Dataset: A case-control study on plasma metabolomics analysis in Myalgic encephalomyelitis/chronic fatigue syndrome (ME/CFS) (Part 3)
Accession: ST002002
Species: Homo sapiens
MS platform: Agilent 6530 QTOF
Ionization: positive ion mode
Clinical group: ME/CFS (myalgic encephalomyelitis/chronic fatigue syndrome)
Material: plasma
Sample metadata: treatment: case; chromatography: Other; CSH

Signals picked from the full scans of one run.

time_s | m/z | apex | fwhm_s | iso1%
589 | 1004.862 | 9.2e3 | 6 | 50
589 | 135.084 | 6.4e3 | 61 | -
589 | 973.807 | 3.6e3 | 8 | 77
589 | 962.820 | 2.2e3 | 8 | -
590 | 228.105 | 4.6e3 | 21 | -
590 | 195.122 | 4.5e3 | 23 | -
590 | 523.881 | 3.2e3 | 29 | -
590 | 265.146 | 2.3e3 | 13 | -
590 | 1016.862 | 6.0e3 | 7 | 77
590 | 1030.878 | 4.4e3 | 6 | 64
590 | 230.139 | 3.5e3 | 21 | -
590 | 548.928 | 3.3e3 | 32 | -
590 | 778.639 | 2.7e3 | 3 | 80
590 | 411.183 | 2.2e3 | 17 | -
591 | 188.055 | 5.8e3 | 55 | -
591 | 806.727 | 3.8e3 | 12 | -
591 | 951.753 | 3.4e3 | 7 | -
591 | 752.568 | 2.4e3 | 9 | -
591 | 913.801 | 2.2e3 | 3 | -
591 | 566.941 | 2.9e3 | 8 | -
592 | 786.709 | 3.1e3 | 2 | -
592 | 275.274 | 3.0e3 | 4 | -
592 | 159.027 | 2.2e3 | 6 | -
592 | 242.121 | 3.2e3 | 23 | -
593 | 566.948 | 3.7e3 | 14 | -
593 | 390.281 | 2.7e3 | 5 | -
593 | 258.101 | 2.7e3 | 7 | -
593 | 393.290 | 2.2e3 | 13 | -
593 | 228.104 | 4.0e3 | 31 | -
593 | 806.718 | 3.7e3 | 9 | -
593 | 272.259 | 2.8e3 | 12 | -
593 | 150.027 | 2.3e3 | 22 | -
594 | 748.037 | 2.6e3 | 15 | -
594 | 275.277 | 3.2e3 | 5 | -
594 | 250.988 | 2.6e3 | 15 | -
594 | 560.953 | 2.2e3 | 20 | -
595 | 252.224 | 2.6e3 | 5 | -
595 | 858.750 | 9.0e3 | 5 | 57
595 | 717.625 | 3.7e3 | 5 | -
595 | 323.196 | 2.5e3 | 4 | -
596 | 756.664 | 9.6e3 | 6 | 60
596 | 770.682 | 8.6e3 | 6 | 61
596 | 197.177 | 8.3e3 | 233 | 23
596 | 194.118 | 4.6e3 | 54 | -
596 | 198.862 | 3.3e3 | 5 | -
596 | 768.703 | 4.2e3 | 7 | -
596 | 206.090 | 3.9e3 | 11 | -
596 | 832.737 | 3.5e3 | 14 | -
596 | 440.211 | 3.1e3 | 3 | -
596 | 134.100 | 2.7e3 | 22 | -
597 | 300.147 | 5.4e3 | 27 | -
597 | 885.767 | 3.4e3 | 10 | 58
597 | 562.950 | 6.1e3 | 152 | -
597 | 838.783 | 2.8e3 | 8 | 72
597 | 796.728 | 2.7e3 | 7 | -
597 | 536.912 | 2.3e3 | 13 | -
597 | 217.106 | 2.2e3 | 8 | -
598 | 255.236 | 7.3e3 | 32 | -
598 | 136.066 | 3.1e3 | 6 | -
598 | 752.557 | 2.8e3 | 7 | -
598 | 938.813 | 4.2e3 | 7 | 67
599 | 390.287 | 2.9e3 | 5 | -
600 | 440.218 | 3.4e3 | 4 | -
600 | 150.026 | 2.5e3 | 2 | -
600 | 864.797 | 7.2e3 | 7 | 65
600 | 1276.349 | 5.7e3 | 5 | 123
600 | 964.825 | 4.7e3 | 5 | 59
600 | 978.846 | 4.3e3 | 7 | 75
600 | 878.812 | 3.9e3 | 6 | 79
600 | 951.806 | 3.2e3 | 7 | -
600 | 159.030 | 3.1e3 | 7 | -
600 | 371.349 | 2.7e3 | 5 | -
600 | 667.608 | 2.5e3 | 5 | -
601 | 720.663 | 9.2e3 | 5 | -
601 | 901.726 | 8.6e3 | 6 | -
601 | 952.826 | 5.1e3 | 7 | 79
601 | 272.260 | 3.5e3 | 6 | -
601 | 1018.875 | 3.0e3 | 6 | 83
601 | 862.778 | 2.8e3 | 5 | -
601 | 972.806 | 2.8e3 | 9 | -
601 | 778.592 | 2.6e3 | 3 | -
601 | 685.536 | 2.5e3 | 6 | -
601 | 929.768 | 3.9e3 | 3 | -
601 | 371.355 | 2.8e3 | 4 | -
601 | 242.119 | 2.7e3 | 3 | -
602 | 706.649 | 9.4e3 | 6 | 53
602 | 592.953 | 3.3e3 | 20 | -
602 | 995.870 | 2.8e3 | 8 | -
602 | 283.260 | 2.4e3 | 10 | -
602 | 252.225 | 2.4e3 | 4 | -
602 | 951.797 | 2.3e3 | 4 | -
602 | 721.666 | 5.4e3 | 6 | -
602 | 825.696 | 4.4e3 | 6 | 71
602 | 910.665 | 2.8e3 | 5 | 65
602 | 252.228 | 2.6e3 | 5 | -
603 | 888.797 | 8.1e3 | 5 | 62
603 | 903.817 | 6.9e3 | 3 | -
603 | 853.720 | 3.5e3 | 4 | -
603 | 196.862 | 2.8e3 | 5 | -
603 | 905.834 | 7.3e3 | 6 | 37
